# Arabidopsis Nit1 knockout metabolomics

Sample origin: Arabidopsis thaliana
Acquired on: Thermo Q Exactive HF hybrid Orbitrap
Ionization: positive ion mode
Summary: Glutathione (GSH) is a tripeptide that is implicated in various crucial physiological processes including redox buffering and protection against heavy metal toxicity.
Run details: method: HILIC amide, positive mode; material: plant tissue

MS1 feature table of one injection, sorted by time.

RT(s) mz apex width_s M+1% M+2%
536 131.1582 1.5e6 3 - -
536 189.1733 1.3e6 3 - -
536 88.0759 6.3e6 2 - -
536 289.1512 4.8e6 4 19 -
536 161.1399 2.8e6 4 - -
536 233.1612 1.7e6 3 - -
537 471.1045 1.1e7 3 16 11
537 337.1247 2.9e6 2 - -
537 286.1137 7.5e6 3 10 -
537 258.1105 4.5e6 11 - -
537 170.0927 3.0e6 7 - -
537 170.0579 2.8e6 4 - -
537 251.0766 1.3e6 2 - -
538 219.1707 6.1e6 4 13 -
538 168.9900 1.3e6 4 - -
539 174.1604 1.1e7 3 9 -
539 325.0438 2.8e6 3 - -
539 353.1242 2.7e6 6 - -
539 184.7633 1.4e6 3 - -
539 231.0979 3.3e6 3 - -
539 163.1331 2.1e6 27 - -
539 339.1086 1.9e6 6 - -
539 74.0966 1.6e6 12 - -
539 206.0554 2.0e6 7 - -
539 550.2060 1.8e6 2 - -
539 129.0371 1.8e6 28 - -
540 258.1453 8.3e6 4 - -
540 266.1239 1.5e6 3 - -
540 100.0758 6.9e6 2 9 -
541 206.6538 1.8e6 4 - -
541 199.1317 4.4e6 4 19 -
541 61.0220 2.3e6 3 - -
541 184.0266 2.2e6 4 - -
541 245.0902 2.0e6 2 - -
541 88.0758 6.4e6 20 - -
541 746.2359 1.8e6 2 - -
541 61.0229 1.4e6 3 - -
541 427.1594 1.4e6 4 - -
542 187.0713 7.8e6 3 4 -
542 206.1523 7.2e6 5 - -
542 184.0550 1.8e6 1 - -
542 184.0949 1.5e6 6 - -
542 369.1445 3.9e6 7 - -
543 550.2062 2.3e6 3 - -
543 222.0294 2.1e6 6 - -
543 100.0758 6.1e6 4 - -
543 88.0391 2.0e6 2 - -
543 181.0612 1.8e6 4 - -
543 187.1615 1.8e6 6 - -
543 371.2423 1.6e6 2 - -
543 492.1960 5.6e6 4 24 -
543 91.7829 2.0e6 7 - -
543 171.1494 1.4e6 3 - -
543 189.1734 1.3e6 2 - -
544 233.1611 1.1e7 4 22 -
544 205.0823 8.9e6 7 - -
544 183.3865 2.2e6 2 - -
544 184.7642 2.0e6 4 - -
544 247.1769 1.6e6 3 - -
544 91.0583 6.7e6 3 - -
544 185.0709 5.4e6 8 - -
544 125.0000 5.1e6 9 - -
544 304.1508 4.7e6 2 - -
544 86.0965 2.4e6 7 - -
544 289.1513 1.9e6 2 - -
544 181.0581 1.8e6 1 - -
544 242.0777 1.6e6 2 - -
544 176.1032 1.5e6 2 - -
544 104.1072 1.5e6 9 - -
544 365.1673 1.3e6 2 - -
545 321.1296 1.1e7 3 15 -
545 119.0532 4.0e6 3 - -
545 136.0575 3.7e6 3 - -
545 184.7605 2.0e6 4 - -
545 183.3903 2.0e6 5 - -
545 89.0428 1.8e6 3 - -
545 70.0289 1.8e6 4 - -
545 279.1014 1.3e6 2 - -
545 244.2023 1.8e6 2 - -
545 369.2501 1.1e7 3 18 -
545 185.1285 7.3e6 3 28 -
545 289.2239 4.0e6 2 - -
545 296.1611 3.7e6 3 - -
545 146.0814 2.7e6 18 - -
546 72.0809 9.1e6 2 - -
546 60.0559 3.4e6 2 - -
546 132.9823 1.7e6 1 - -
546 129.3143 1.7e6 2 - -
546 258.1452 3.9e6 2 - -
546 174.1603 2.9e6 3 - -
546 244.1409 2.4e6 5 - -
546 97.0762 1.8e6 2 - -
546 131.5423 1.3e6 2 - -
547 100.0759 6.2e6 4 - -
547 163.0714 4.0e6 2 - -
547 130.0501 1.2e7 9 6 -
547 98.9843 4.9e6 9 - -
547 343.2344 3.6e6 2 - -
547 172.1208 3.4e6 2 - -
547 321.1773 1.5e6 2 - -
548 358.2107 9.0e6 2 13 -
548 273.1084 8.9e6 3 10 -
548 77.2806 5.7e6 4 - -
548 77.2820 3.7e6 3 - -
548 323.1091 2.3e6 2 - -
548 261.0543 2.0e6 3 - -
548 219.0979 2.0e6 8 - -
548 225.0872 1.3e6 3 - -
548 176.1414 2.4e6 2 - -
548 342.1400 2.3e6 3 - -
548 142.0266 6.0e6 9 - -
548 188.1510 1.3e6 2 - -
549 360.1507 5.3e6 4 14 -
549 258.1563 4.9e6 3 - -
549 372.2011 4.6e6 2 - -
549 190.1320 3.7e6 2 - -
549 252.1080 5.8e6 3 - -
549 129.0660 1.8e6 27 - -
549 270.1007 1.7e6 2 - -
550 84.0809 6.5e6 3 - -
550 344.1345 2.1e6 2 - -
550 190.1576 9.1e6 3 - -
550 188.4468 2.6e6 3 - -
550 189.8781 2.5e6 3 - -
550 192.3783 2.0e6 2 - -
550 186.0215 2.0e6 2 - -
550 372.2260 1.7e6 2 - -
550 144.1385 1.7e6 2 - -
550 322.1331 1.3e6 3 - -
550 233.1612 2.4e6 4 - -
551 128.0708 8.0e6 3 - -
551 220.0820 6.8e6 7 - -
551 259.0929 6.7e6 7 - -
551 184.0282 2.3e6 3 - -
551 61.0400 2.3e6 20 - -
551 276.1195 1.0e7 3 - -
551 238.0924 4.5e6 8 - -
552 100.0759 7.0e6 2 - -
552 244.1661 2.7e6 3 - -
552 124.0961 2.3e6 2 - -
552 305.1461 2.0e6 6 - -
552 61.5441 1.5e6 2 - -
552 247.1782 1.4e6 3 - -
552 222.0610 1.4e6 3 - -
552 205.1552 1.3e6 3 - -
552 434.1875 1.1e7 3 14 4
552 255.1079 2.5e6 2 - -
552 550.1987 1.7e6 2 - -
553 256.0854 8.4e6 2 10 4
553 292.1032 8.3e6 7 - -
553 250.0925 6.4e6 5 12 -
553 177.0872 4.3e6 4 - -
553 293.0984 3.5e6 6 14 -
553 263.0879 3.4e6 5 - -
553 417.1610 3.1e6 3 - -
553 290.0989 2.3e6 2 - -
553 284.0804 1.6e6 2 - -
553 331.1505 1.4e6 5 - -
553 191.1505 1.4e6 4 - -
553 231.0980 1.3e6 5 - -
553 114.1028 3.7e6 5 - -
553 395.1303 3.0e6 3 15 -
554 100.0758 6.7e6 2 7 -
554 173.1400 2.0e6 5 - -
554 141.0006 1.7e6 11 - -
554 260.1722 3.4e6 2 13 -
555 492.1929 2.8e6 2 28 -
555 118.0864 2.7e6 16 - -
555 184.0661 2.4e6 4 - -
555 344.1951 2.3e6 2 9 -
555 288.1194 2.1e6 3 - -
555 247.1403 2.0e6 4 - -
556 311.1172 9.4e6 7 17 -
556 338.1562 4.5e6 3 - -
556 184.0639 2.8e6 6 - -
556 256.1296 2.3e6 11 18 -
556 61.0400 2.1e6 11 - -
556 263.1718 1.0e7 4 11 -
556 292.1693 3.1e6 2 12 -
556 74.0966 1.4e6 17 - -
557 100.0758 7.2e6 14 8 -
557 158.0810 1.6e6 6 - -
557 257.1975 1.4e6 4 - -
558 163.4971 1.3e6 3 - -
558 165.0710 1.9e6 3 - -
558 327.1411 1.7e6 2 - -
558 103.0521 1.5e6 4 - -
558 164.6544 1.3e6 3 - -
559 165.0737 6.0e6 4 - -
559 74.0602 5.0e6 5 - -
559 347.1405 4.2e6 4 8 -
559 74.0239 3.0e6 4 - -
559 111.0554 1.9e6 5 - -
559 84.0445 5.5e6 5 - -
559 157.0746 3.7e6 5 - -
560 295.0599 5.2e6 3 13 -
560 248.1973 3.0e6 2 - -
561 205.0823 1.1e7 2 9 -
561 170.0926 1.0e7 2 - -
561 88.0758 6.3e6 10 - -
